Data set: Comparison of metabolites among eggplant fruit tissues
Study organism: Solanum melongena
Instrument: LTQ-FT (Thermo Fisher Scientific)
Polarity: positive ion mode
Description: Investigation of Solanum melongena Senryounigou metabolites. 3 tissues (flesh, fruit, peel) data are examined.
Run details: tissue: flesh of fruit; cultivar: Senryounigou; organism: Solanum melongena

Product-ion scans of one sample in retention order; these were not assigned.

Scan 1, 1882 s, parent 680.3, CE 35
271.1 (70), 283.4 (67), 435.2 (62), 437.2 (215), 438.4 (102), 453.1 (324), 455.2 (162), 469.2 (232), 470.6 (455), 471.2 (393), 487.2 (999), 488.3 (168), 567.4 (90), 568.6 (66), 627.4 (87), 629.2 (85), 644.6 (135), 645.3 (166), 647.4 (296), 661.1 (106), 662.5 (155), 663.1 (428)

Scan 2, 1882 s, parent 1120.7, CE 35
485.8 (38), 515.4 (28), 609.6 (36), 647.8 (55), 648.6 (48), 664.3 (27), 665.4 (314), 666.4 (286), 667.5 (31), 813.0 (30), 834.3 (31), 893.6 (70), 911.4 (31), 1011.5 (43), 1044.0 (78), 1044.7 (289), 1084.5 (149), 1085.5 (54), 1086.4 (36), 1088.8 (65), 1101.4 (276), 1102.5 (999)

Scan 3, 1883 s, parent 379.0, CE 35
310.0 (999), 311.0 (136), 312.0 (275)

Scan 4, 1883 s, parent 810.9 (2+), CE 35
308.3 (34), 538.4 (36), 665.9 (105), 666.6 (142), 680.1 (641), 681.1 (142), 722.4 (97), 723.2 (125), 727.7 (35), 728.5 (38), 736.7 (999), 737.7 (169), 788.1 (155), 793.3 (78), 994.5 (40), 1065.6 (112), 1066.6 (61), 1164.6 (179), 1165.6 (120), 1166.7 (59), 1221.6 (78), 1222.6 (68)

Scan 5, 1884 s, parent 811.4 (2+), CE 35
665.8 (88), 666.6 (81), 680.1 (637), 680.9 (105), 681.6 (46), 722.7 (171), 727.9 (35), 736.7 (999), 737.5 (193), 738.1 (69), 788.2 (250), 793.1 (60), 794.1 (46), 994.4 (44), 995.5 (41), 1065.5 (104), 1066.5 (53), 1164.6 (172), 1165.6 (93), 1221.6 (81), 1222.7 (63), 1223.6 (42)

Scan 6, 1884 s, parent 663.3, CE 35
273.3 (71), 280.6 (28), 281.3 (126), 283.4 (25), 291.2 (346), 293.2 (33), 383.5 (26), 387.5 (23), 391.4 (23), 417.4 (76), 435.2 (348), 437.4 (25), 439.3 (30), 453.2 (999), 465.4 (23), 469.2 (23), 471.1 (696), 473.0 (35), 610.4 (24), 627.3 (145), 644.5 (54), 645.3 (182)

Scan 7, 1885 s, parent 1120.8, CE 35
425.1 (30), 571.6 (34), 648.4 (41), 665.2 (262), 666.4 (544), 667.4 (77), 811.1 (36), 811.9 (30), 860.6 (56), 892.5 (70), 893.7 (90), 894.6 (78), 921.7 (25), 990.1 (25), 1044.3 (515), 1045.6 (70), 1054.6 (31), 1084.7 (199), 1087.6 (92), 1088.6 (30), 1101.5 (124), 1102.6 (999)

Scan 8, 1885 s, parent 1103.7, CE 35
339.3 (66), 372.2 (40), 485.4 (102), 486.4 (141), 504.3 (51), 607.5 (95), 608.4 (46), 647.4 (253), 648.3 (60), 665.3 (999), 666.4 (467), 667.4 (82), 834.4 (62), 859.5 (49), 892.5 (177), 893.4 (81), 1043.5 (326), 1044.6 (160), 1045.5 (76), 1083.6 (178), 1084.6 (130), 1085.6 (41)

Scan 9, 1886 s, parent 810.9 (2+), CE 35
308.2 (45), 666.1 (346), 680.1 (999), 681.1 (177), 722.6 (226), 723.7 (45), 727.7 (90), 728.7 (46), 736.3 (834), 737.2 (995), 788.3 (289), 789.0 (53), 793.1 (87), 793.9 (71), 994.5 (84), 1065.5 (138), 1066.5 (86), 1164.7 (299), 1165.7 (173), 1166.7 (56), 1221.6 (139), 1222.6 (91)

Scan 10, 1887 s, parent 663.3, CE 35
199.0 (21), 269.3 (17), 273.4 (62), 281.2 (94), 291.3 (372), 313.7 (17), 315.2 (64), 331.4 (16), 391.3 (18), 427.1 (20), 435.2 (321), 453.3 (999), 470.6 (125), 471.2 (750), 473.1 (16), 538.2 (32), 563.2 (19), 609.3 (18), 617.1 (18), 627.3 (74), 645.2 (260), 646.5 (24)

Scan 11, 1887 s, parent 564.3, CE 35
177.2 (103), 207.3 (105), 229.3 (127), 239.1 (122), 251.2 (85), 257.3 (87), 269.2 (999), 275.2 (286), 333.5 (76), 349.4 (972), 351.3 (326), 367.2 (98), 389.2 (78), 401.2 (120), 405.8 (103), 413.3 (105), 475.2 (90), 495.4 (221), 511.2 (132), 513.1 (156), 534.6 (113), 546.3 (89)

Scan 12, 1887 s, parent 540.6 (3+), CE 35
405.0 (30), 456.3 (21), 482.0 (40), 483.9 (18), 491.4 (247), 497.9 (90), 504.2 (22), 509.3 (18), 510.0 (160), 520.0 (21), 525.0 (20), 525.9 (102), 555.3 (20), 582.8 (17), 626.4 (33), 680.1 (149), 681.0 (24), 728.1 (34), 736.3 (953), 737.1 (999), 737.9 (67), 808.5 (20)

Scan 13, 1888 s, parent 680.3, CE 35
271.2 (68), 273.2 (69), 301.2 (57), 349.6 (55), 435.1 (119), 437.2 (128), 453.2 (288), 455.2 (67), 469.2 (190), 470.4 (259), 471.1 (999), 472.5 (87), 486.5 (56), 487.3 (496), 488.2 (173), 567.6 (103), 627.7 (143), 644.5 (137), 647.4 (79), 661.5 (153), 662.8 (395), 663.4 (85)

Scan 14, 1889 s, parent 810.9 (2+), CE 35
666.1 (195), 667.2 (32), 679.9 (321), 680.6 (330), 722.7 (180), 723.6 (48), 727.6 (51), 736.6 (999), 737.5 (202), 788.2 (154), 789.2 (40), 793.2 (59), 793.9 (32), 994.5 (42), 995.6 (33), 1065.5 (75), 1066.5 (36), 1164.6 (204), 1165.6 (119), 1166.7 (47), 1221.6 (101), 1222.7 (56)

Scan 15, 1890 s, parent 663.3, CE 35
255.1 (27), 273.4 (77), 281.2 (97), 291.3 (403), 315.2 (28), 401.7 (21), 417.6 (30), 434.8 (44), 435.4 (386), 452.6 (101), 453.3 (999), 464.3 (23), 469.4 (25), 471.1 (986), 472.2 (24), 473.2 (21), 546.8 (22), 609.3 (23), 626.9 (30), 627.5 (68), 644.5 (38), 645.4 (102)

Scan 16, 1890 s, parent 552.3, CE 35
184.1 (999), 185.1 (23), 210.1 (23), 243.3 (12), 324.3 (159), 325.4 (39), 390.6 (12), 434.2 (165), 451.2 (12), 452.1 (16), 457.5 (14), 482.4 (13), 495.0 (47), 495.7 (17), 498.4 (20), 500.2 (26), 516.4 (175), 518.2 (386), 519.3 (21), 520.5 (12), 534.3 (626), 535.4 (15)

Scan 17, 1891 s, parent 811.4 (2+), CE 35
666.1 (119), 666.8 (36), 671.3 (39), 679.8 (316), 680.6 (348), 722.4 (151), 723.1 (81), 727.8 (59), 728.6 (39), 736.6 (999), 737.6 (236), 788.3 (179), 789.0 (37), 793.0 (38), 793.7 (67), 1065.5 (80), 1066.5 (49), 1164.7 (219), 1165.7 (105), 1166.6 (51), 1221.6 (65), 1222.6 (57)

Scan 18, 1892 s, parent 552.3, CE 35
184.1 (999), 210.3 (12), 324.4 (139), 325.4 (26), 381.0 (11), 434.2 (129), 452.3 (39), 464.4 (10), 468.5 (15), 494.8 (20), 498.4 (20), 500.3 (40), 516.4 (214), 518.3 (363), 534.3 (564), 535.3 (22)

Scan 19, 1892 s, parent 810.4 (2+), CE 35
665.9 (116), 666.6 (124), 680.1 (721), 681.0 (140), 722.8 (186), 723.7 (56), 728.1 (70), 736.7 (999), 737.4 (194), 738.0 (75), 787.9 (137), 788.7 (127), 793.0 (50), 793.7 (61), 994.5 (53), 1065.5 (103), 1066.5 (64), 1164.6 (246), 1165.5 (131), 1166.6 (45), 1221.7 (73), 1222.7 (70)

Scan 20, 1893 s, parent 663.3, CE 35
205.3 (25), 273.4 (43), 281.3 (68), 291.3 (352), 292.4 (19), 309.3 (23), 315.2 (27), 391.5 (16), 394.0 (15), 399.3 (31), 409.5 (16), 417.3 (39), 435.3 (326), 452.6 (130), 453.3 (788), 467.2 (15), 471.1 (999), 472.9 (17), 581.4 (15), 627.4 (90), 644.7 (31), 645.3 (116)

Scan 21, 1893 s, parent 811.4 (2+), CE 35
666.2 (180), 667.1 (33), 680.0 (391), 680.6 (266), 681.6 (48), 722.7 (175), 723.6 (35), 727.7 (75), 736.6 (999), 737.6 (200), 787.9 (123), 788.7 (108), 793.6 (75), 994.6 (39), 995.5 (31), 1065.5 (75), 1066.6 (51), 1164.6 (186), 1165.6 (107), 1166.6 (43), 1221.6 (70), 1222.6 (63)

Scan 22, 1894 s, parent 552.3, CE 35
184.1 (999), 185.2 (11), 324.3 (66), 434.4 (149), 452.4 (13), 464.4 (14), 495.0 (19), 498.5 (26), 516.4 (213), 518.4 (346), 519.4 (22), 528.2 (10), 534.3 (655), 535.3 (15), 541.7 (14)

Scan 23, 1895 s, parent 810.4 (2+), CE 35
666.2 (315), 680.1 (999), 681.1 (222), 722.7 (290), 723.5 (86), 727.6 (86), 728.6 (60), 736.4 (896), 737.1 (863), 787.8 (139), 788.7 (219), 793.2 (105), 794.1 (78), 994.6 (64), 995.6 (51), 1065.5 (172), 1066.7 (63), 1164.5 (326), 1165.6 (201), 1166.6 (58), 1221.6 (181), 1222.7 (84)

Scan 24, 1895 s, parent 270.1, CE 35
107.1 (95), 108.1 (11), 118.2 (53), 136.0 (52), 137.1 (51), 147.1 (11), 162.9 (15), 213.1 (320), 214.2 (41), 227.2 (16), 237.1 (411), 238.1 (90), 239.2 (50), 241.2 (53), 253.0 (124), 254.1 (999), 255.2 (168), 256.1 (19)

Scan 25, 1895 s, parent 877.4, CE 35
397.4 (18), 448.3 (12), 609.5 (999), 610.4 (12)

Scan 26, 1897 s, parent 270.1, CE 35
107.1 (100), 108.0 (17), 118.1 (49), 119.1 (17), 136.0 (35), 137.1 (38), 147.1 (14), 163.2 (30), 198.2 (18), 199.1 (27), 213.2 (355), 214.3 (44), 226.0 (15), 237.2 (369), 238.1 (69), 239.2 (22), 241.2 (81), 253.1 (121), 254.1 (999), 255.2 (171), 256.2 (23)

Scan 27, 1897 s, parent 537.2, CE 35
184.1 (71), 185.2 (20), 269.1 (999), 517.4 (47), 518.4 (19)

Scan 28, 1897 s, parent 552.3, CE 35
184.1 (999), 185.2 (12), 324.2 (50), 325.1 (14), 434.3 (132), 438.9 (10), 452.2 (16), 496.7 (11), 498.5 (22), 516.3 (195), 518.3 (370), 534.3 (589), 535.3 (34)

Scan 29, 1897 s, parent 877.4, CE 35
397.4 (20), 609.3 (999)

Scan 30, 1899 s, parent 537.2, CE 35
184.2 (27), 269.2 (999), 517.5 (16), 518.4 (11)
